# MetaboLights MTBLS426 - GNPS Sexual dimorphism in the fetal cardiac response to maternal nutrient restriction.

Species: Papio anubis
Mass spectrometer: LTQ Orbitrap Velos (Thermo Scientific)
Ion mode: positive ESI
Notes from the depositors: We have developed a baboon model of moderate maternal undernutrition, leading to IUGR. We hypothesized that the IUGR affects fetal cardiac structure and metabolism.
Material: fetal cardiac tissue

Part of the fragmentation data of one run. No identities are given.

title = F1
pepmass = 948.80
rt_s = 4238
|| mz || Rel. Int. ||
|| 269.1723 || 4 ||
|| 287.1941 || 5 ||
|| 341.3330 || 17 ||
|| 603.6157 || 25 ||
|| 625.5804 || 4 ||
|| 627.6235 || 100 ||
|| 629.6719 || 6 ||
|| 647.5951 || 15 ||
|| 913.9559 || 4 ||
|| 931.8516 || 41 ||
//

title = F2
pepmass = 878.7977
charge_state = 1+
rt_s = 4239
|| mz || Rel. Int. ||
|| 575.6287 || 13 ||
|| 577.6593 || 19 ||
|| 578.6420 || 12 ||
|| 579.6395 || 15 ||
|| 580.6285 || 13 ||
|| 597.6233 || 100 ||
|| 599.6255 || 92 ||
|| 604.6421 || 12 ||
|| 623.5984 || 93 ||
|| 861.9180 || 14 ||
//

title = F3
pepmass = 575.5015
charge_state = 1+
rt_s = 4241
|| mz || Rel. Int. ||
|| 149.0632 || 10 ||
|| 163.1009 || 14 ||
|| 175.1587 || 10 ||
|| 237.2238 || 10 ||
|| 239.2469 || 35 ||
|| 245.2509 || 30 ||
|| 263.2699 || 71 ||
|| 313.3301 || 53 ||
|| 319.3287 || 100 ||
|| 501.5987 || 21 ||
//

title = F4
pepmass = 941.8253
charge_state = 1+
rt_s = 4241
|| mz || Rel. Int. ||
|| 613.6429 || 22 ||
|| 641.6976 || 14 ||
|| 642.6945 || 15 ||
|| 643.5596 || 24 ||
|| 655.7828 || 19 ||
|| 659.5819 || 15 ||
|| 881.6748 || 49 ||
|| 923.0383 || 27 ||
|| 923.9480 || 100 ||
|| 924.9375 || 76 ||
//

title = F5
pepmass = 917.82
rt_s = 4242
|| mz || Rel. Int. ||
|| 575.5723 || 44 ||
|| 577.7032 || 49 ||
|| 601.6619 || 44 ||
|| 613.6390 || 14 ||
|| 660.9019 || 14 ||
|| 786.6623 || 21 ||
|| 858.0016 || 100 ||
|| 899.0829 || 25 ||
|| 899.9125 || 50 ||
|| 900.9207 || 41 ||
//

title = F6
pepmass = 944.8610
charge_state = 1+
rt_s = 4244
|| mz || Rel. Int. ||
|| 599.6484 || 42 ||
|| 601.5933 || 24 ||
|| 602.6726 || 49 ||
|| 603.6196 || 18 ||
|| 623.7581 || 53 ||
|| 662.5648 || 18 ||
|| 673.6755 || 21 ||
|| 884.9078 || 100 ||
|| 927.0521 || 67 ||
|| 927.9111 || 44 ||
//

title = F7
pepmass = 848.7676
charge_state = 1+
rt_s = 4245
|| mz || Rel. Int. ||
|| 313.3404 || 2 ||
|| 547.6166 || 5 ||
|| 549.6513 || 11 ||
|| 551.6399 || 86 ||
|| 575.6321 || 100 ||
|| 577.6449 || 14 ||
|| 579.6509 || 2 ||
|| 603.6651 || 3 ||
|| 813.8998 || 2 ||
|| 831.8904 || 7 ||
//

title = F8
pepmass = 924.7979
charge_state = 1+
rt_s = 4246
|| mz || Rel. Int. ||
|| 313.3463 || 7 ||
|| 577.6828 || 100 ||
|| 603.7171 || 62 ||
|| 605.7369 || 8 ||
|| 623.6961 || 18 ||
|| 625.6898 || 15 ||
|| 627.6970 || 12 ||
|| 651.7096 || 13 ||
|| 889.9725 || 5 ||
|| 907.9521 || 61 ||
//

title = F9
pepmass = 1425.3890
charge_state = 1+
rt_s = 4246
|| mz || Rel. Int. ||
|| 149.0447 || 100 ||
|| 221.0843 || 94 ||
|| 225.0427 || 97 ||
|| 239.0946 || 40 ||
|| 281.0512 || 82 ||
|| 285.0098 || 45 ||
|| 299.0615 || 79 ||
|| 341.0180 || 63 ||
|| 355.0700 || 61 ||
|| 359.0284 || 65 ||
//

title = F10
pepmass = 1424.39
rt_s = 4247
|| mz || Rel. Int. ||
|| 325.0547 || 21 ||
|| 327.0264 || 9 ||
|| 341.0587 || 41 ||
|| 355.1086 || 84 ||
|| 359.0911 || 8 ||
|| 369.1780 || 6 ||
|| 415.1421 || 10 ||
|| 429.1696 || 100 ||
|| 503.1968 || 56 ||
|| 577.3104 || 4 ||
//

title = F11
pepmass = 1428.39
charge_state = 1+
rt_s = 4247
|| mz || Rel. Int. ||
|| 341.0087 || 46 ||
|| 355.0734 || 99 ||
|| 356.0826 || 59 ||
|| 357.0997 || 48 ||
|| 429.1468 || 100 ||
|| 430.1072 || 72 ||
|| 431.1198 || 96 ||
|| 432.1577 || 30 ||
|| 503.2039 || 38 ||
|| 505.2377 || 34 ||
//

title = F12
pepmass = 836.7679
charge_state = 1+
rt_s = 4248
|| mz || Rel. Int. ||
|| 535.6576 || 3 ||
|| 537.6263 || 80 ||
|| 549.6386 || 13 ||
|| 551.6184 || 32 ||
|| 563.6124 || 100 ||
|| 564.2803 || 2 ||
|| 565.6095 || 12 ||
|| 577.6382 || 64 ||
|| 591.6299 || 6 ||
|| 819.8560 || 11 ||
//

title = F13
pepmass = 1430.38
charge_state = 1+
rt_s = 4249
|| mz || Rel. Int. ||
|| 342.1826 || 35 ||
|| 355.1600 || 64 ||
|| 356.1431 || 51 ||
|| 357.1222 || 100 ||
|| 429.1974 || 65 ||
|| 430.1777 || 69 ||
|| 431.2033 || 93 ||
|| 432.1703 || 61 ||
|| 503.1905 || 40 ||
|| 505.2327 || 38 ||
//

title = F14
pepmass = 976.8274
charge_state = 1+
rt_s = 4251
|| mz || Rel. Int. ||
|| 603.7047 || 25 ||
|| 627.7008 || 15 ||
|| 629.7208 || 31 ||
|| 631.7513 || 9 ||
|| 653.7402 || 14 ||
|| 655.7655 || 30 ||
|| 675.7035 || 23 ||
|| 677.7316 || 8 ||
|| 703.7484 || 11 ||
|| 959.9901 || 100 ||
//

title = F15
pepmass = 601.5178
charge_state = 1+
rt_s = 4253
|| mz || Rel. Int. ||
|| 263.2695 || 56 ||
|| 265.2560 || 56 ||
|| 289.3513 || 42 ||
|| 313.3383 || 74 ||
|| 317.3260 || 43 ||
|| 319.3367 || 95 ||
|| 339.3745 || 46 ||
|| 345.3595 || 100 ||
|| 527.6731 || 58 ||
|| 545.6429 || 63 ||
//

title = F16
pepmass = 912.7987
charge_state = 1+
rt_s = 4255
|| mz || Rel. Int. ||
|| 269.2509 || 4 ||
|| 287.2836 || 7 ||
|| 565.6734 || 7 ||
|| 591.6772 || 100 ||
|| 611.6387 || 7 ||
|| 613.6776 || 9 ||
|| 625.6804 || 15 ||
|| 627.6969 || 8 ||
|| 639.7924 || 6 ||
|| 895.9155 || 48 ||
//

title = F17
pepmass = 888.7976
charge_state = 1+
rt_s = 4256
|| mz || Rel. Int. ||
|| 575.7391 || 10 ||
|| 587.8745 || 3 ||
|| 589.7654 || 100 ||
|| 591.6979 || 37 ||
|| 601.7687 || 37 ||
|| 603.6987 || 50 ||
|| 615.6887 || 15 ||
|| 617.7138 || 5 ||
|| 853.9622 || 5 ||
|| 871.9124 || 39 ||
//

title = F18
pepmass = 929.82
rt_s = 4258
|| mz || Rel. Int. ||
|| 579.6681 || 17 ||
|| 601.6368 || 19 ||
|| 628.6960 || 14 ||
|| 629.6920 || 14 ||
|| 630.7158 || 13 ||
|| 645.6145 || 26 ||
|| 655.7078 || 13 ||
|| 673.6713 || 25 ||
|| 911.9323 || 29 ||
|| 912.9426 || 100 ||
//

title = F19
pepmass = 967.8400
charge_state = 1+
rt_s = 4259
|| mz || Rel. Int. ||
|| 575.5920 || 24 ||
|| 589.6107 || 32 ||
|| 604.6439 || 17 ||
|| 606.7115 || 17 ||
|| 651.6248 || 22 ||
|| 668.6705 || 18 ||
|| 907.8683 || 40 ||
|| 948.9797 || 22 ||
|| 949.9628 || 100 ||
|| 950.9799 || 80 ||
//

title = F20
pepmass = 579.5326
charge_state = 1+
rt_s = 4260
|| mz || Rel. Int. ||
|| 123.0453 || 14 ||
|| 137.0610 || 18 ||
|| 151.1174 || 12 ||
|| 239.2153 || 100 ||
|| 240.2537 || 11 ||
|| 249.2534 || 13 ||
|| 265.2647 || 31 ||
|| 266.2688 || 27 ||
|| 267.2762 || 60 ||
|| 561.6512 || 11 ||
//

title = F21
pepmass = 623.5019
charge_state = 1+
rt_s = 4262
|| mz || Rel. Int. ||
|| 91.0539 || 42 ||
|| 93.0696 || 26 ||
|| 95.0852 || 58 ||
|| 105.0697 || 26 ||
|| 109.1009 || 34 ||
|| 117.0697 || 24 ||
|| 119.0853 || 31 ||
|| 131.0854 || 34 ||
|| 313.2734 || 28 ||
|| 623.5021 || 100 ||
//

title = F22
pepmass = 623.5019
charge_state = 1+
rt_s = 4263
|| mz || Rel. Int. ||
|| 239.2018 || 21 ||
|| 269.2399 || 15 ||
|| 293.1754 || 34 ||
|| 313.2705 || 100 ||
|| 337.2524 || 79 ||
|| 339.3430 || 24 ||
|| 367.3636 || 32 ||
|| 567.5164 || 28 ||
|| 605.5555 || 24 ||
|| 606.6436 || 17 ||
//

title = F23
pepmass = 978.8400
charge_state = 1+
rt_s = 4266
|| mz || Rel. Int. ||
|| 601.7045 || 13 ||
|| 603.6879 || 15 ||
|| 629.7479 || 7 ||
|| 632.7722 || 8 ||
|| 633.7631 || 8 ||
|| 657.7610 || 5 ||
|| 679.7546 || 37 ||
|| 681.7979 || 13 ||
|| 944.0250 || 7 ||
|| 961.9846 || 100 ||
//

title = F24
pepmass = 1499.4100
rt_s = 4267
|| mz || Rel. Int. ||
|| 325.2172 || 20 ||
|| 327.1202 || 18 ||
|| 341.1552 || 54 ||
|| 355.1515 || 84 ||
|| 356.2341 || 32 ||
|| 429.1806 || 100 ||
|| 430.2685 || 64 ||
|| 503.2459 || 54 ||
|| 504.1952 || 39 ||
|| 1466.4194 || 30 ||
//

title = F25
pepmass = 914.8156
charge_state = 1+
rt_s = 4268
|| mz || Rel. Int. ||
|| 591.6880 || 17 ||
|| 601.6949 || 35 ||
|| 605.7116 || 27 ||
|| 613.6776 || 11 ||
|| 615.7090 || 56 ||
|| 617.7079 || 38 ||
|| 627.6808 || 18 ||
|| 641.7147 || 9 ||
|| 879.9683 || 12 ||
|| 897.9349 || 100 ||
//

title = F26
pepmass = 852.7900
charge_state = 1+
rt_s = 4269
|| mz || Rel. Int. ||
|| 550.6528 || 4 ||
|| 551.6729 || 24 ||
|| 552.6401 || 59 ||
|| 553.6124 || 59 ||
|| 577.6650 || 26 ||
|| 578.6425 || 86 ||
|| 579.6133 || 100 ||
|| 580.6301 || 2 ||
|| 581.6246 || 2 ||
|| 835.8843 || 13 ||
//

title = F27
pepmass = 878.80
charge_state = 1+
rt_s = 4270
|| mz || Rel. Int. ||
|| 576.6517 || 2 ||
|| 577.7123 || 33 ||
|| 578.6775 || 100 ||
|| 579.6273 || 85 ||
|| 603.6947 || 12 ||
|| 604.6788 || 42 ||
|| 605.6431 || 41 ||
|| 606.6357 || 1 ||
|| 860.8926 || 4 ||
|| 861.8964 || 21 ||
//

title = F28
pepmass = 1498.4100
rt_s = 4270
|| mz || Rel. Int. ||
|| 324.9837 || 14 ||
|| 341.1804 || 28 ||
|| 355.1130 || 85 ||
|| 369.2250 || 15 ||
|| 415.0612 || 11 ||
|| 429.1530 || 100 ||
|| 503.2751 || 51 ||
|| 1259.4430 || 9 ||
|| 1464.1731 || 13 ||
|| 1465.2570 || 34 ||
//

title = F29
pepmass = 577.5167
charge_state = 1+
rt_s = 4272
|| mz || Rel. Int. ||
|| 95.0853 || 32 ||
|| 97.1010 || 15 ||
|| 109.1010 || 24 ||
|| 121.1012 || 12 ||
|| 123.1168 || 12 ||
|| 135.1169 || 13 ||
|| 239.2369 || 12 ||
|| 247.2421 || 8 ||
|| 265.2525 || 17 ||
|| 577.5188 || 100 ||
//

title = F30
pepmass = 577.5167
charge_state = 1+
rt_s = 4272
|| mz || Rel. Int. ||
|| 135.1099 || 8 ||
|| 137.0963 || 7 ||
|| 151.1105 || 7 ||
|| 165.1417 || 6 ||
|| 239.2358 || 45 ||
|| 247.2635 || 22 ||
|| 265.2840 || 100 ||
|| 313.3325 || 19 ||
|| 321.3559 || 19 ||
|| 503.7003 || 11 ||
//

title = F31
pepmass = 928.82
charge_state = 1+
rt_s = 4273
|| mz || Rel. Int. ||
|| 287.2679 || 10 ||
|| 605.7121 || 36 ||
|| 606.7278 || 100 ||
|| 607.7090 || 70 ||
|| 626.6898 || 29 ||
|| 627.6708 || 26 ||
|| 628.6625 || 19 ||
|| 629.6717 || 17 ||
|| 910.9421 || 30 ||
|| 911.9523 || 87 ||
//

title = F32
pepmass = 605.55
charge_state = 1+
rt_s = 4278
|| mz || Rel. Int. ||
|| 247.2702 || 26 ||
|| 248.2778 || 16 ||
|| 265.2817 || 100 ||
|| 266.2603 || 68 ||
|| 267.2600 || 17 ||
|| 321.3179 || 17 ||
|| 322.3337 || 13 ||
|| 339.3617 || 13 ||
|| 340.3759 || 17 ||
|| 530.6263 || 23 ||
//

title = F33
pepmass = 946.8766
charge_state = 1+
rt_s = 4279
|| mz || Rel. Int. ||
|| 577.7971 || 21 ||
|| 601.6555 || 100 ||
|| 603.8358 || 23 ||
|| 604.7926 || 46 ||
|| 625.7325 || 42 ||
|| 647.7477 || 22 ||
|| 661.6815 || 15 ||
|| 887.0696 || 32 ||
|| 929.0217 || 28 ||
|| 930.0477 || 68 ||
//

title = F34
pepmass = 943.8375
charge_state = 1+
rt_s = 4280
|| mz || Rel. Int. ||
|| 592.6417 || 19 ||
|| 593.6854 || 16 ||
|| 642.7186 || 12 ||
|| 643.8193 || 17 ||
|| 644.7748 || 13 ||
|| 654.6790 || 14 ||
|| 659.6687 || 13 ||
|| 925.0757 || 19 ||
|| 925.9448 || 100 ||
|| 926.9289 || 77 ||
//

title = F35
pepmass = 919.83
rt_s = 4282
|| mz || Rel. Int. ||
|| 560.7572 || 20 ||
|| 575.5768 || 46 ||
|| 577.7048 || 100 ||
|| 579.6092 || 50 ||
|| 603.5365 || 89 ||
|| 635.8589 || 21 ||
|| 788.7884 || 33 ||
|| 860.0132 || 30 ||
|| 901.7499 || 38 ||
|| 902.9655 || 35 ||
//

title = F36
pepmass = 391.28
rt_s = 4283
|| mz || Rel. Int. ||
|| 71.0619 || 13 ||
|| 113.0574 || 24 ||
|| 148.9684 || 100 ||
|| 166.9481 || 25 ||
|| 260.3065 || 2 ||
|| 261.2220 || 10 ||
|| 278.1508 || 2 ||
|| 279.1508 || 85 ||
|| 373.3122 || 6 ||
|| 374.2892 || 2 ||
//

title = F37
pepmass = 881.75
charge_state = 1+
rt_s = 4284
|| mz || Rel. Int. ||
|| 577.6572 || 15 ||
|| 579.6641 || 24 ||
|| 580.6681 || 15 ||
|| 581.6968 || 16 ||
|| 582.6766 || 12 ||
|| 597.6343 || 85 ||
|| 599.6345 || 81 ||
|| 601.6596 || 59 ||
|| 603.6607 || 12 ||
|| 625.6367 || 100 ||
//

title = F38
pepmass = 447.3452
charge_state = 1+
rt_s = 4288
|| mz || Rel. Int. ||
|| 85.0668 || 24 ||
|| 99.0607 || 20 ||
|| 141.0364 || 84 ||
|| 149.0049 || 8 ||
|| 167.0218 || 2 ||
|| 287.8506 || 4 ||
|| 289.1237 || 100 ||
|| 307.1900 || 39 ||
|| 429.4498 || 5 ||
|| 431.2565 || 3 ||
//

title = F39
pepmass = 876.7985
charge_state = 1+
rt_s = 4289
|| mz || Rel. Int. ||
|| 263.2825 || 2 ||
|| 313.3675 || 1 ||
|| 551.7068 || 3 ||
|| 575.6990 || 84 ||
|| 577.7249 || 51 ||
|| 579.6885 || 100 ||
|| 603.6930 || 78 ||
|| 605.7098 || 5 ||
|| 841.9648 || 2 ||
|| 859.9222 || 10 ||
//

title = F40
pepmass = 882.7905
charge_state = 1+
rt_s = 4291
|| mz || Rel. Int. ||
|| 597.5938 || 15 ||
|| 598.6138 || 31 ||
|| 599.6270 || 23 ||
|| 600.6277 || 27 ||
|| 601.6382 || 19 ||
|| 602.6413 || 24 ||
|| 603.6259 || 10 ||
|| 625.6677 || 43 ||
|| 626.6378 || 100 ||
|| 627.6263 || 14 ||
//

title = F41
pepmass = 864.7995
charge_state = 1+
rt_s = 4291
|| mz || Rel. Int. ||
|| 551.6959 || 12 ||
|| 563.8148 || 22 ||
|| 565.6940 || 96 ||
|| 577.6938 || 95 ||
|| 578.5300 || 3 ||
|| 579.6699 || 9 ||
|| 591.6741 || 100 ||
|| 592.4257 || 3 ||
|| 605.6697 || 11 ||
|| 847.9177 || 11 ||
//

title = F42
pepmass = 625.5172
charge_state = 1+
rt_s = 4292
|| mz || Rel. Int. ||
|| 91.0539 || 47 ||
|| 93.0695 || 42 ||
|| 95.0852 || 76 ||
|| 105.0697 || 39 ||
|| 109.1010 || 42 ||
|| 119.0854 || 48 ||
|| 121.1011 || 55 ||
|| 133.1012 || 37 ||
|| 135.1167 || 43 ||
|| 339.2893 || 100 ||
//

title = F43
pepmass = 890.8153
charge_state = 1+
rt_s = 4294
|| mz || Rel. Int. ||
|| 563.6368 || 2 ||
|| 575.6106 || 2 ||
|| 577.6277 || 23 ||
|| 589.7333 || 12 ||
|| 591.6370 || 100 ||
|| 593.6048 || 5 ||
|| 603.6370 || 42 ||
|| 605.6378 || 10 ||
|| 617.6347 || 23 ||
|| 873.8470 || 15 ||
//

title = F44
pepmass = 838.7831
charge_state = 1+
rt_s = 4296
|| mz || Rel. Int. ||
|| 537.6505 || 31 ||
|| 551.6743 || 55 ||
|| 565.6798 || 100 ||
|| 579.6741 || 22 ||
|| 593.7093 || 2 ||
|| 778.8184 || 1 ||
|| 779.7892 || 2 ||
//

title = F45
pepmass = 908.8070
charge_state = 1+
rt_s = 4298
|| mz || Rel. Int. ||
|| 268.3371 || 7 ||
|| 601.7189 || 14 ||
|| 623.7021 || 100 ||
|| 624.6835 || 16 ||
|| 625.6864 || 28 ||
|| 626.7767 || 7 ||
|| 627.7135 || 9 ||
|| 651.7032 || 29 ||
|| 652.7112 || 10 ||
|| 891.9871 || 9 ||
//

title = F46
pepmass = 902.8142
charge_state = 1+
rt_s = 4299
|| mz || Rel. Int. ||
|| 289.2743 || 6 ||
|| 551.6510 || 6 ||
|| 579.6738 || 69 ||
|| 601.6684 || 100 ||
|| 603.6786 || 78 ||
|| 605.6829 || 37 ||
|| 607.6904 || 6 ||
|| 629.6639 || 51 ||
|| 867.9088 || 19 ||
|| 885.8914 || 69 ||
//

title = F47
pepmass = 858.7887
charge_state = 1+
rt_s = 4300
|| mz || Rel. Int. ||
|| 240.2958 || 11 ||
|| 537.6071 || 4 ||
|| 573.7161 || 3 ||
|| 575.6465 || 17 ||
|| 577.6949 || 2 ||
|| 601.6611 || 100 ||
|| 602.7183 || 3 ||
|| 840.9418 || 2 ||
|| 841.9272 || 9 ||
//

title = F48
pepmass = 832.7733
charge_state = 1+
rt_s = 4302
|| mz || Rel. Int. ||
|| 184.0842 || 6 ||
|| 240.2453 || 17 ||
|| 547.6021 || 4 ||
|| 561.7422 || 4 ||
|| 575.6722 || 100 ||
|| 649.7242 || 3 ||
|| 773.7649 || 12 ||
|| 774.7809 || 6 ||
|| 814.7689 || 8 ||
|| 815.9390 || 8 ||
//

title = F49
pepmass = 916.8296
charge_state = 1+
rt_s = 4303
|| mz || Rel. Int. ||
|| 589.6730 || 8 ||
|| 591.6780 || 16 ||
|| 601.6706 || 30 ||
|| 603.6691 || 59 ||
|| 615.6899 || 38 ||
|| 617.6683 || 100 ||
|| 619.6877 || 47 ||
|| 629.6516 || 23 ||
|| 643.6697 || 15 ||
|| 899.9597 || 61 ||
//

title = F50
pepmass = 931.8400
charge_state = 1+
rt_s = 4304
|| mz || Rel. Int. ||
|| 580.7295 || 17 ||
|| 581.7158 || 25 ||
|| 582.7131 || 13 ||
|| 628.7826 || 13 ||
|| 629.7424 || 25 ||
|| 630.7350 || 21 ||
|| 657.7832 || 20 ||
|| 658.7498 || 14 ||
|| 914.1234 || 28 ||
|| 915.0471 || 100 ||
//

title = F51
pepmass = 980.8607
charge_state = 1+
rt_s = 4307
|| mz || Rel. Int. ||
|| 577.6694 || 8 ||
|| 603.6956 || 10 ||
|| 605.7346 || 16 ||
|| 631.7356 || 9 ||
|| 679.7176 || 26 ||
|| 681.7357 || 21 ||
|| 683.7417 || 6 ||
|| 707.7692 || 10 ||
|| 945.9982 || 5 ||
|| 963.9980 || 100 ||
//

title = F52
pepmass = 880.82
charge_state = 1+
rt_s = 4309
|| mz || Rel. Int. ||
|| 552.6409 || 4 ||
|| 577.6907 || 25 ||
|| 578.6786 || 82 ||
|| 579.6699 || 100 ||
|| 580.6652 || 65 ||
|| 581.6432 || 60 ||
|| 605.7147 || 16 ||
|| 606.7076 || 63 ||
|| 607.6784 || 76 ||
|| 863.9449 || 15 ||
//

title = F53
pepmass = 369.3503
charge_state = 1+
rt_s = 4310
|| mz || Rel. Int. ||
|| 95.0853 || 7 ||
|| 109.1010 || 9 ||
|| 135.1169 || 13 ||
|| 147.1168 || 20 ||
|| 149.1325 || 8 ||
|| 161.1325 || 17 ||
|| 175.1480 || 8 ||
|| 243.2108 || 8 ||
|| 259.2420 || 7 ||
|| 369.3517 || 100 ||
//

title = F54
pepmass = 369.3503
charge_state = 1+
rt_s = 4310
|| mz || Rel. Int. ||
|| 135.0720 || 53 ||
|| 147.0738 || 51 ||
|| 161.0959 || 61 ||
|| 203.1657 || 55 ||
|| 233.2007 || 68 ||
|| 243.2039 || 100 ||
|| 257.2531 || 53 ||
|| 259.2484 || 59 ||
|| 273.2881 || 51 ||
|| 287.3218 || 85 ||
//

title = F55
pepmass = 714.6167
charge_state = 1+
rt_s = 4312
|| mz || Rel. Int. ||
|| 183.9733 || 11 ||
|| 441.4917 || 13 ||
|| 469.4459 || 20 ||
|| 551.8002 || 30 ||
|| 573.7675 || 11 ||
|| 596.5146 || 10 ||
|| 656.6071 || 18 ||
|| 679.5195 || 16 ||
|| 696.6341 || 87 ||
|| 697.7572 || 100 ||
//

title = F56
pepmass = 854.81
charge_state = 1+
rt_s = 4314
|| mz || Rel. Int. ||
|| 551.7034 || 21 ||
|| 552.6923 || 63 ||
|| 553.6831 || 61 ||
|| 579.7607 || 25 ||
|| 580.7240 || 84 ||
|| 581.7031 || 100 ||
//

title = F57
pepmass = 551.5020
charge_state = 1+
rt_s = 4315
|| mz || Rel. Int. ||
|| 95.0852 || 100 ||
|| 97.1009 || 23 ||
|| 109.1010 || 63 ||
|| 111.1166 || 5 ||
|| 123.1167 || 27 ||
|| 137.1324 || 11 ||
|| 151.1481 || 4 ||
|| 165.1635 || 3 ||
|| 239.2367 || 8 ||
|| 551.5021 || 11 ||
//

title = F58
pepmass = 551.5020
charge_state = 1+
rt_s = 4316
|| mz || Rel. Int. ||
|| 123.0562 || 10 ||
|| 125.0435 || 4 ||
|| 137.0288 || 9 ||
|| 151.1134 || 7 ||
|| 165.0853 || 7 ||
|| 221.2056 || 11 ||
|| 239.1812 || 100 ||
|| 295.2758 || 3 ||
|| 495.3288 || 5 ||
|| 533.5177 || 3 ||
//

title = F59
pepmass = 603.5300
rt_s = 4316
|| mz || Rel. Int. ||
|| 95.0853 || 16 ||
|| 97.1009 || 8 ||
|| 109.1010 || 11 ||
|| 111.1167 || 5 ||
|| 121.1011 || 10 ||
|| 135.1168 || 12 ||
|| 149.1325 || 8 ||
|| 247.2420 || 8 ||
|| 265.2525 || 22 ||
|| 603.5343 || 100 ||
//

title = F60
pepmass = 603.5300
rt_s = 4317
|| mz || Rel. Int. ||
|| 135.0567 || 9 ||
|| 149.0721 || 8 ||
|| 163.0927 || 5 ||
|| 165.1494 || 4 ||
|| 247.2466 || 25 ||
|| 265.2892 || 100 ||
|| 319.3459 || 4 ||
|| 321.3227 || 20 ||
|| 339.3330 || 26 ||
|| 529.6167 || 17 ||
//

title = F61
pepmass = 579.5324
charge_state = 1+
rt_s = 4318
|| mz || Rel. Int. ||
|| 123.0168 || 13 ||
|| 137.1187 || 18 ||
|| 151.1143 || 12 ||
|| 165.1513 || 12 ||
|| 239.1839 || 100 ||
|| 240.1831 || 17 ||
|| 249.2649 || 13 ||
|| 265.2628 || 30 ||
|| 266.2505 || 25 ||
|| 267.2321 || 79 ||
//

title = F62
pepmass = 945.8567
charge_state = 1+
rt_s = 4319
|| mz || Rel. Int. ||
|| 594.6638 || 27 ||
|| 595.7000 || 19 ||
|| 621.7241 || 17 ||
|| 630.7992 || 24 ||
|| 643.7086 || 48 ||
|| 644.6954 || 21 ||
|| 886.0070 || 19 ||
|| 927.1195 || 17 ||
|| 928.0059 || 75 ||
|| 929.0159 || 100 ||
//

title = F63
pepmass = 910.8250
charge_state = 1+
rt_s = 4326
|| mz || Rel. Int. ||
|| 603.5345 || 76 ||
|| 604.5381 || 33 ||
|| 605.5505 || 37 ||
|| 606.5535 || 15 ||
|| 607.5660 || 24 ||
|| 625.5163 || 100 ||
|| 626.5196 || 40 ||
|| 627.5320 || 39 ||
|| 628.5357 || 17 ||
|| 629.5474 || 21 ||
//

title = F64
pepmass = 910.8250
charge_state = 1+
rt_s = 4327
|| mz || Rel. Int. ||
|| 603.7421 || 10 ||
|| 604.7715 || 4 ||
|| 605.7556 || 4 ||
|| 625.7482 || 100 ||
|| 626.7214 || 44 ||
|| 627.7332 || 38 ||
|| 628.7314 || 17 ||
|| 629.7413 || 22 ||
|| 630.7422 || 9 ||
|| 653.7515 || 8 ||
//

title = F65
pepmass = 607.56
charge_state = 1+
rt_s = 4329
|| mz || Rel. Int. ||
|| 137.0877 || 11 ||
|| 151.0763 || 12 ||
|| 248.3102 || 10 ||
|| 249.3033 || 22 ||
|| 265.2654 || 37 ||
|| 266.2653 || 31 ||
|| 267.3006 || 100 ||
|| 268.3008 || 12 ||
|| 323.3403 || 9 ||
|| 551.4877 || 38 ||
//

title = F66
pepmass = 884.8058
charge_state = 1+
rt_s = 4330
|| mz || Rel. Int. ||
|| 240.2243 || 8 ||
|| 268.2493 || 8 ||
|| 599.6259 || 41 ||
|| 600.6130 || 73 ||
|| 601.6127 || 13 ||
|| 602.6259 || 10 ||
|| 627.6840 || 43 ||
|| 628.6636 || 100 ||
|| 629.6213 || 8 ||
|| 868.9694 || 13 ||
//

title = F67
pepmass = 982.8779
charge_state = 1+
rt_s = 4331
|| mz || Rel. Int. ||
|| 599.6942 || 10 ||
|| 601.6942 || 16 ||
|| 603.6912 || 7 ||
|| 605.7249 || 5 ||
|| 681.7823 || 8 ||
|| 683.7897 || 32 ||
|| 685.7985 || 27 ||
|| 709.7900 || 6 ||
|| 948.0472 || 7 ||
|| 966.0582 || 100 ||
//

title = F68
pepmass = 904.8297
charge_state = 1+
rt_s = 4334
|| mz || Rel. Int. ||
|| 575.6288 || 4 ||
|| 577.7051 || 4 ||
|| 579.7107 || 5 ||
|| 603.6854 || 100 ||
|| 604.7770 || 2 ||
|| 605.7068 || 40 ||
|| 606.7444 || 1 ||
|| 607.6933 || 39 ||
|| 631.7054 || 7 ||
|| 887.8632 || 7 ||
//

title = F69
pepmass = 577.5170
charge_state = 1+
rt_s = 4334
|| mz || Rel. Int. ||
|| 95.0853 || 62 ||
|| 97.1009 || 27 ||
|| 109.1010 || 42 ||
|| 111.1167 || 14 ||
|| 121.1011 || 26 ||
|| 123.1167 || 19 ||
|| 135.1167 || 24 ||
|| 239.2367 || 15 ||
|| 265.2523 || 23 ||
|| 577.5185 || 100 ||
//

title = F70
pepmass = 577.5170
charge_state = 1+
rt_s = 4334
|| mz || Rel. Int. ||
|| 123.0524 || 6 ||
|| 135.0085 || 7 ||
|| 137.1068 || 7 ||
|| 149.0784 || 9 ||
|| 151.1846 || 4 ||
|| 239.2350 || 40 ||
|| 247.2975 || 20 ||
|| 265.3077 || 100 ||
|| 313.3594 || 7 ||
|| 559.6787 || 6 ||
//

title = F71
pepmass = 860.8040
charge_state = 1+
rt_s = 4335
|| mz || Rel. Int. ||
|| 240.2384 || 14 ||
|| 563.6380 || 2 ||
|| 575.6070 || 26 ||
|| 577.7209 || 28 ||
|| 578.6847 || 2 ||
|| 603.6644 || 100 ||
|| 604.5999 || 3 ||
|| 825.9925 || 2 ||
|| 842.9698 || 3 ||
|| 843.8782 || 6 ||
//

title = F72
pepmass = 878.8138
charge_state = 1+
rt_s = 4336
|| mz || Rel. Int. ||
|| 551.6785 || 3 ||
|| 576.9463 || 3 ||
|| 577.7651 || 99 ||
|| 578.8372 || 10 ||
|| 579.7146 || 100 ||
|| 580.6335 || 2 ||
|| 604.8711 || 5 ||
|| 605.7376 || 70 ||
|| 607.7309 || 3 ||
|| 861.9977 || 9 ||
//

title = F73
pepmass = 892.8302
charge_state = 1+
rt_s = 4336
|| mz || Rel. Int. ||
|| 565.6595 || 5 ||
|| 577.6613 || 26 ||
|| 579.6468 || 20 ||
|| 591.6832 || 100 ||
|| 592.3806 || 2 ||
|| 593.6227 || 74 ||
|| 605.6586 || 75 ||
|| 607.6792 || 5 ||
|| 619.6514 || 42 ||
|| 875.8843 || 12 ||
//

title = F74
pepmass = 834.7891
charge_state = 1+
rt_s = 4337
|| mz || Rel. Int. ||
|| 184.0755 || 40 ||
|| 240.2267 || 21 ||
|| 535.6027 || 15 ||
|| 537.5609 || 15 ||
|| 549.6113 || 19 ||
|| 551.7007 || 23 ||
|| 563.6467 || 17 ||
|| 575.6647 || 20 ||
|| 577.6493 || 100 ||
|| 775.6963 || 40 ||
//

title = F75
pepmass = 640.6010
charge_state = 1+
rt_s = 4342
|| mz || Rel. Int. ||
|| 283.3020 || 25 ||
|| 339.6775 || 22 ||
|| 342.3881 || 12 ||
|| 369.4133 || 100 ||
|| 564.8345 || 12 ||
|| 581.5308 || 14 ||
|| 582.6145 || 12 ||
|| 605.4921 || 17 ||
|| 622.7289 || 95 ||
|| 623.6494 || 87 ||
//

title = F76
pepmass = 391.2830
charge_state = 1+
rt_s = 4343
|| mz || Rel. Int. ||
|| 71.0589 || 10 ||
|| 113.0581 || 30 ||
|| 148.9884 || 100 ||
|| 166.9932 || 24 ||
|| 261.0761 || 11 ||
|| 279.1494 || 94 ||
|| 333.2512 || 1 ||
|| 373.4186 || 5 ||
//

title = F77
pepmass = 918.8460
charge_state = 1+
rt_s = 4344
|| mz || Rel. Int. ||
|| 575.6297 || 12 ||
|| 591.6577 || 11 ||
|| 603.6843 || 72 ||
|| 605.6492 || 44 ||
|| 617.6772 || 100 ||
|| 619.6775 || 98 ||
|| 621.6837 || 52 ||
|| 631.7032 || 21 ||
|| 645.6861 || 26 ||
|| 901.9604 || 22 ||
//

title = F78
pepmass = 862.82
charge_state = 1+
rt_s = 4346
|| mz || Rel. Int. ||
|| 563.6472 || 63 ||
|| 565.6530 || 16 ||
|| 575.6659 || 15 ||
|| 577.6653 || 33 ||
|| 589.6643 || 100 ||
|| 591.6844 || 11 ||
|| 603.6945 || 13 ||
|| 605.7154 || 10 ||
|| 845.0334 || 12 ||
|| 845.9565 || 54 ||
//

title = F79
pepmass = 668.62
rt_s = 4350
|| mz || Rel. Int. ||
|| 283.3325 || 4 ||
|| 311.3621 || 7 ||
|| 369.4047 || 42 ||
|| 371.4141 || 100 ||
|| 553.6458 || 3 ||
|| 610.6407 || 8 ||
|| 624.3894 || 4 ||
|| 648.7719 || 5 ||
|| 650.7274 || 25 ||
|| 651.7067 || 22 ||
//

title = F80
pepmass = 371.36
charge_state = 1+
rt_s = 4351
|| mz || Rel. Int. ||
|| 204.1718 || 45 ||
|| 216.1935 || 47 ||
|| 234.2291 || 42 ||
|| 244.2043 || 100 ||
|| 245.2262 || 51 ||
|| 258.2433 || 53 ||
|| 259.2495 || 54 ||
|| 260.2555 || 73 ||
|| 274.2948 || 54 ||
|| 288.2951 || 57 ||
//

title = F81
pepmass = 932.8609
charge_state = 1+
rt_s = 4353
|| mz || Rel. Int. ||
|| 578.7075 || 44 ||
|| 605.7367 || 44 ||
|| 606.7395 || 61 ||
|| 631.8217 || 48 ||
|| 632.7680 || 72 ||
|| 633.7560 || 66 ||
|| 634.7266 || 100 ||
|| 659.7674 || 39 ||
|| 660.7555 || 68 ||
|| 917.0284 || 36 ||
//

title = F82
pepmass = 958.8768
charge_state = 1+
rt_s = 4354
|| mz || Rel. Int. ||
|| 575.6785 || 15 ||
|| 577.6678 || 62 ||
|| 603.6824 || 29 ||
|| 605.7081 || 12 ||
|| 657.7926 || 24 ||
|| 659.7230 || 100 ||
|| 661.7231 || 16 ||
|| 685.7292 || 73 ||
|| 923.9370 || 8 ||
|| 941.9409 || 65 ||
//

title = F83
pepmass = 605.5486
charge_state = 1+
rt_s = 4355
|| mz || Rel. Int. ||
|| 95.0853 || 56 ||
|| 97.1009 || 28 ||
|| 109.1010 || 38 ||
|| 111.1167 || 15 ||
|| 121.1011 || 22 ||
|| 123.1167 || 20 ||
|| 135.1168 || 23 ||
|| 149.1325 || 12 ||
|| 265.2526 || 20 ||
|| 605.5506 || 100 ||
//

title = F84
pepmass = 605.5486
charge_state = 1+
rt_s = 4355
|| mz || Rel. Int. ||
|| 149.0778 || 7 ||
|| 151.1100 || 7 ||
|| 247.2502 || 23 ||
|| 249.2391 || 8 ||
|| 265.2657 || 100 ||
|| 267.2692 || 35 ||
|| 293.3046 || 9 ||
|| 321.3538 || 21 ||
|| 341.3623 || 22 ||
|| 531.6370 || 16 ||
//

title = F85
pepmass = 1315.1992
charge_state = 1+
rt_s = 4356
|| mz || Rel. Int. ||
|| 600.7526 || 51 ||
|| 1022.0392 || 36 ||
|| 1041.2146 || 25 ||
|| 1090.5020 || 29 ||
|| 1200.2502 || 32 ||
|| 1259.3893 || 33 ||
|| 1269.4438 || 45 ||
|| 1270.5420 || 49 ||
|| 1297.3452 || 100 ||
|| 1298.3007 || 59 ||
//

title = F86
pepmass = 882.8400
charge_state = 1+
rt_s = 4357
|| mz || Rel. Int. ||
|| 551.6434 || 2 ||
|| 552.6576 || 5 ||
|| 553.6479 || 5 ||
|| 579.7454 || 32 ||
|| 580.7228 || 100 ||
|| 581.6456 || 97 ||
|| 607.7262 || 9 ||
|| 608.7148 || 31 ||
|| 609.6765 || 37 ||
//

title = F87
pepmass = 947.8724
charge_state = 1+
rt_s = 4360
|| mz || Rel. Int. ||
|| 602.6406 || 40 ||
|| 647.6298 || 40 ||
|| 648.7382 || 99 ||
|| 660.8049 || 31 ||
|| 663.8549 || 24 ||
|| 674.7523 || 39 ||
|| 691.9990 || 30 ||
|| 929.1370 || 44 ||
|| 930.0683 || 100 ||
|| 931.0054 || 54 ||
//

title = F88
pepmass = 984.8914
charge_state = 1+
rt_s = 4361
|| mz || Rel. Int. ||
|| 575.6343 || 4 ||
|| 601.6544 || 44 ||
|| 603.6884 || 31 ||
|| 605.6473 || 4 ||
|| 683.7236 || 23 ||
|| 685.7201 || 87 ||
|| 687.7377 || 43 ||
|| 711.7764 || 9 ||
|| 950.0721 || 10 ||
|| 967.9872 || 100 ||
//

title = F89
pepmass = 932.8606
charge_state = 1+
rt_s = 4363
|| mz || Rel. Int. ||
|| 575.7119 || 29 ||
|| 577.7190 || 17 ||
|| 603.7413 || 61 ||
|| 605.7531 || 25 ||
|| 607.7588 || 17 ||
|| 631.7451 || 100 ||
|| 633.7933 || 69 ||
|| 635.7704 || 61 ||
|| 659.7718 || 64 ||
|| 916.0698 || 17 ||
//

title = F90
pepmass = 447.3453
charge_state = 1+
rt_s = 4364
|| mz || Rel. Int. ||
|| 85.0547 || 25 ||
|| 99.0562 || 22 ||
|| 141.0895 || 85 ||
|| 148.9808 || 7 ||
|| 287.8808 || 3 ||
|| 289.1543 || 100 ||
|| 307.1821 || 41 ||
|| 411.4347 || 1 ||
|| 429.5206 || 2 ||
|| 431.3221 || 2 ||
//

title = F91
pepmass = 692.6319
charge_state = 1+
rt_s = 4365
|| mz || Rel. Int. ||
|| 257.2875 || 1 ||
|| 369.4197 || 100 ||
|| 551.6660 || 6 ||
|| 632.6597 || 2 ||
|| 674.8436 || 12 ||
|| 675.7964 || 18 ||
//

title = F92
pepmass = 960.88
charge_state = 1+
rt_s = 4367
|| mz || Rel. Int. ||
|| 602.6342 || 29 ||
|| 603.6284 || 31 ||
|| 658.7148 || 32 ||
|| 659.7217 || 42 ||
|| 660.7232 || 37 ||
|| 661.7282 || 54 ||
|| 662.7440 || 43 ||
|| 663.7524 || 42 ||
|| 687.7441 || 33 ||
|| 943.9996 || 100 ||
//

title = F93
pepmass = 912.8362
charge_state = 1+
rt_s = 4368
|| mz || Rel. Int. ||
|| 95.0857 || 23 ||
|| 109.1441 || 21 ||
|| 605.5496 || 83 ||
|| 606.5489 || 59 ||
|| 607.5671 || 37 ||
|| 608.5671 || 23 ||
|| 627.5317 || 100 ||
|| 628.5360 || 83 ||
|| 629.5433 || 25 ||
|| 630.5366 || 36 ||
//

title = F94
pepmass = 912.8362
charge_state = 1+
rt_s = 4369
|| mz || Rel. Int. ||
|| 268.2859 || 13 ||
|| 341.3936 || 4 ||
|| 591.7089 || 2 ||
|| 627.6382 || 100 ||
|| 628.6416 || 5 ||
|| 629.7101 || 3 ||
|| 630.7081 || 2 ||
|| 655.7173 || 7 ||
|| 895.3822 || 2 ||
|| 896.0335 || 6 ||
//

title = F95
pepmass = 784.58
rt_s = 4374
|| mz || Rel. Int. ||
|| 183.9982 || 100 ||
|| 184.8743 || 2 ||
|| 600.6691 || 2 ||
|| 601.6903 || 3 ||
|| 643.7738 || 2 ||
|| 723.7656 || 2 ||
|| 724.6371 || 9 ||
|| 725.6441 || 13 ||
|| 726.9940 || 1 ||
|| 767.0016 || 3 ||
//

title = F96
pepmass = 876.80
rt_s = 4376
|| mz || Rel. Int. ||
|| 551.6362 || 1 ||
|| 575.6429 || 19 ||
|| 577.6305 || 100 ||
|| 578.6346 || 2 ||
|| 579.6432 || 19 ||
|| 602.8094 || 3 ||
|| 603.6653 || 54 ||
|| 605.6623 || 3 ||
|| 858.9990 || 1 ||
|| 859.9332 || 15 ||
//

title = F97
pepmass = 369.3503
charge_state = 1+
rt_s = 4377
|| mz || Rel. Int. ||
|| 109.1011 || 6 ||
|| 135.1169 || 10 ||
|| 147.1169 || 14 ||
|| 149.1326 || 5 ||
|| 161.1325 || 13 ||
|| 175.1481 || 6 ||
|| 215.1794 || 5 ||
|| 243.2108 || 6 ||
|| 259.2421 || 6 ||
|| 369.3518 || 100 ||
//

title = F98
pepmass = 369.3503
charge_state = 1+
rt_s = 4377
|| mz || Rel. Int. ||
|| 135.0802 || 46 ||
|| 147.1105 || 43 ||
|| 161.1042 || 61 ||
|| 189.1909 || 47 ||
|| 233.2653 || 69 ||
|| 243.2566 || 100 ||
|| 257.2925 || 50 ||
|| 259.3057 || 55 ||
|| 273.2915 || 44 ||
|| 287.3407 || 73 ||
//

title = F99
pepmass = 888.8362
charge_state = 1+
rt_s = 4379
|| mz || Rel. Int. ||
|| 268.2983 || 12 ||
|| 575.6915 || 6 ||
|| 589.6971 || 12 ||
|| 591.6071 || 6 ||
|| 601.6350 || 7 ||
|| 603.6268 || 100 ||
|| 605.6706 || 9 ||
|| 631.7126 || 14 ||
|| 870.9175 || 9 ||
|| 871.9529 || 10 ||
//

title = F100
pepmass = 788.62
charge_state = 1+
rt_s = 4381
|| mz || Rel. Int. ||
|| 184.0222 || 100 ||
|| 184.9874 || 8 ||
|| 186.1346 || 2 ||
|| 504.5392 || 1 ||
|| 647.7358 || 4 ||
|| 729.6852 || 16 ||
|| 745.6505 || 2 ||
|| 769.9668 || 3 ||
|| 770.8807 || 6 ||
|| 771.7334 || 2 ||
//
